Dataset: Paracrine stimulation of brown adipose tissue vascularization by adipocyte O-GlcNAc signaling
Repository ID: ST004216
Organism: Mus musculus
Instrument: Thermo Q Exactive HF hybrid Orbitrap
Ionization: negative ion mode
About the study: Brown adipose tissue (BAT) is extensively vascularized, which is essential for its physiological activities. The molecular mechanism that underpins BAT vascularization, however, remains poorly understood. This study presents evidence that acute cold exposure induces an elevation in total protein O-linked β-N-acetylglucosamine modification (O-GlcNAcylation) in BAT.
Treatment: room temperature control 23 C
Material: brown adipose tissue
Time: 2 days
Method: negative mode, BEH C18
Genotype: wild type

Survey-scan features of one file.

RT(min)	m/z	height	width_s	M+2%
3.00	346.162	4.1e4	4	-
3.00	87.009	3.8e4	71	-
3.00	407.172	2.3e4	3	-
3.00	654.242	1.7e4	3	-
3.00	142.066	1.7e4	5	-
3.00	105.019	1.3e4	14	-
3.00	159.093	1.2e4	4	-
3.01	288.060	9.5e4	4	-
3.01	116.072	9.1e4	10	-
3.01	429.154	5.2e4	3	-
3.01	261.041	3.7e4	4	-
3.01	204.080	2.3e4	5	-
3.01	296.980	1.5e4	8	-
3.01	323.041	1.3e4	4	-
3.02	271.070	8.6e4	4	-
3.02	491.124	2.4e4	4	-
3.03	333.040	5.7e4	4	-
3.03	685.136	2.1e4	12	-
3.03	317.063	1.6e4	4	-
3.03	489.231	1.3e4	4	-
3.03	396.127	1.3e4	4	-
3.03	401.028	1.9e4	3	-
3.03	227.013	1.5e4	5	-
3.05	112.986	1.2e5	11	-
3.05	101.024	9.5e4	2	-
3.05	572.115	6.9e4	8	4
3.07	101.024	1.0e5	2	-
3.07	426.236	2.7e4	6	-
3.10	281.107	2.5e4	32	-
3.10	288.936	2.0e4	33	-
3.12	112.986	1.3e5	5	-
3.13	145.051	1.8e4	6	-
3.14	560.591	2.8e4	3	-
3.14	122.025	1.4e5	13	-
3.14	292.119	1.2e4	5	-
3.15	101.024	9.2e4	5	-
3.15	582.191	4.2e4	5	11
3.15	204.067	3.7e4	7	-
3.16	370.167	7.4e4	4	-
3.16	433.162	2.6e4	4	-
3.16	280.135	1.8e4	5	-
3.17	171.012	3.9e4	6	-
3.18	595.142	5.6e4	7	-
3.19	112.986	1.3e5	4	-
3.19	101.024	8.8e4	2	-
3.19	365.135	2.9e4	4	-
3.19	145.051	1.5e4	2	-
3.20	273.091	1.8e4	7	-
3.21	126.905	6.7e4	5	-
3.21	371.105	2.6e4	4	-
3.22	190.051	1.3e4	5	-
3.22	220.098	2.7e4	5	-
3.23	326.063	4.1e4	4	-
3.23	263.067	2.0e4	5	-
3.24	101.024	9.3e4	6	-
3.25	145.051	1.7e4	4	-
3.26	192.067	1.7e5	6	-
3.26	186.114	1.4e5	6	-
3.26	119.947	5.4e4	28	-
3.26	399.144	3.7e4	8	-
3.26	99.926	2.4e4	8	-
3.27	241.119	2.0e4	4	-
3.28	126.905	6.4e4	2	-
3.28	74.025	1.2e4	9	-
3.28	122.025	1.3e5	7	-
3.30	595.142	6.8e4	3	-
3.32	172.098	3.3e4	6	-
3.32	208.061	1.4e4	6	-
3.33	126.905	6.5e4	4	-
3.34	372.901	1.1e4	31	-
3.35	112.986	1.4e5	7	-
3.35	75.009	9.9e4	11	-
3.36	101.024	9.8e4	4	-
3.36	164.927	3.0e4	32	-
3.36	145.051	1.6e4	7	-
3.36	321.904	1.3e4	32	-
3.40	330.149	2.5e4	5	-
3.41	101.024	9.1e4	3	-
3.41	130.992	7.6e4	28	-
3.41	87.009	3.4e4	13	-
3.41	163.040	2.6e4	7	-
3.41	121.944	1.9e4	42	-
3.41	310.931	1.5e4	24	-
3.41	158.979	9.0e4	72	-
3.41	242.943	3.9e4	32	-
3.42	521.607	1.8e4	10	-
3.42	344.183	1.7e4	5	-
3.43	685.137	6.5e4	2	-
3.44	257.096	1.4e4	5	-
3.45	102.957	2.6e4	31	-
3.45	145.051	1.6e4	4	-
3.45	112.986	1.4e5	2	-
3.46	191.946	5.8e4	32	-
3.47	208.936	1.5e4	32	-
3.48	129.976	5.9e4	31	-
3.48	304.914	3.5e4	33	-
3.48	179.056	1.8e4	13	-
3.48	145.051	1.6e4	3	-
3.48	226.966	1.4e4	26	-
3.48	181.918	1.2e4	31	-
3.49	119.947	6.1e4	15	-
3.51	175.969	1.2e4	32	-
3.51	520.607	2.7e5	3	-
3.51	116.072	7.8e4	3	-
3.51	229.156	1.9e4	3	-
3.51	259.933	1.4e4	31	-
3.51	216.124	1.3e4	6	-
3.51	190.062	1.2e4	4	-
3.51	1042.225	1.2e4	3	-
3.53	161.046	8.9e4	2	-
3.53	179.056	1.5e4	5	-
3.54	383.230	2.2e4	3	-
3.54	284.161	1.7e4	7	-
3.54	446.226	1.2e4	3	-
3.56	195.114	2.3e4	3	-
3.56	735.154	6.3e4	3	8
3.56	184.098	3.6e4	5	-
3.56	357.079	3.0e4	5	-
3.56	183.005	2.5e4	5	-
3.56	149.077	2.0e4	3	-
3.56	797.125	1.5e4	3	-
3.56	243.124	1.3e4	5	-
3.56	167.083	1.3e4	3	-
3.58	101.024	9.9e4	10	-
3.58	227.140	1.8e4	17	-
3.58	324.193	1.8e4	5	-
3.59	88.040	3.3e4	131	-
3.59	148.071	3.3e4	3	-
3.59	149.077	3.1e4	3	-
3.59	201.113	2.8e4	5	-
3.59	145.051	1.7e4	3	-
3.59	868.107	4.8e4	6	-
3.59	562.131	1.5e4	3	-
3.60	191.020	1.5e5	6	-
3.60	87.130	9.9e4	5	-
3.60	112.937	4.7e4	5	-
3.60	79.243	4.3e4	3	-
3.60	196.040	2.4e4	5	-
3.60	290.034	2.3e4	5	-
3.60	111.009	1.9e4	7	-
3.60	87.242	1.5e4	5	-
3.60	803.127	1.2e4	5	-
3.61	101.024	9.4e4	2	-
3.63	323.088	9.2e4	6	-
3.63	218.049	2.0e4	4	-
3.63	308.099	1.7e4	9	-
3.63	179.056	1.7e4	7	-
3.63	822.108	1.3e4	6	-
3.63	343.995	1.2e4	6	-
3.64	790.162	1.4e4	6	-
3.64	228.034	1.4e4	4	-
3.64	869.110	1.3e4	6	-
3.65	806.135	1.4e5	7	-
3.65	101.024	9.7e4	8	-
3.65	87.009	3.6e4	8	-
3.65	145.051	1.9e4	5	-
3.65	890.088	1.5e4	6	-
3.65	852.130	1.3e4	6	-
3.66	161.046	9.9e4	10	-
3.66	124.040	6.8e4	56	-
3.67	215.112	5.0e4	5	-
3.67	206.082	4.0e4	5	-
3.68	126.905	6.0e4	14	-
3.68	87.009	3.4e4	10	-
3.69	129.976	5.5e4	2	-
3.70	676.806	1.7e4	5	-
3.70	471.257	1.3e4	3	-
3.71	183.030	4.0e4	8	-
3.71	187.117	1.9e4	5	-
3.71	290.126	1.3e4	4	-
3.72	287.107	4.5e4	4	-
3.73	184.098	6.7e4	4	-
3.75	216.124	1.6e4	4	-
3.75	336.187	2.1e4	4	-
3.76	179.056	1.6e4	4	-
3.77	161.046	8.5e4	3	-
3.77	202.108	8.4e4	4	-
3.77	101.024	9.2e4	5	-
3.77	145.051	1.6e4	7	-
3.77	236.093	1.4e4	3	-
3.79	260.060	1.5e5	4	5
3.79	216.070	2.4e4	5	-
3.79	332.161	1.7e4	4	-
3.80	129.976	8.0e4	7	-
3.81	304.914	3.2e4	121	-
3.82	130.992	8.8e4	151	-
3.82	112.986	1.7e5	18	-
3.82	201.113	3.4e4	6	-
3.85	178.949	1.2e4	166	-
3.87	315.091	1.5e4	4	-
3.87	101.024	9.2e4	3	-
3.87	243.124	1.4e4	5	-
3.88	226.120	3.8e4	4	-
3.88	87.009	3.4e4	8	-
3.89	335.168	2.7e4	3	-
3.89	168.989	3.6e4	40	-
3.90	161.046	9.6e4	15	-
3.90	146.961	6.1e4	79	-
3.90	458.262	3.3e4	3	-
3.91	101.024	9.0e4	6	-
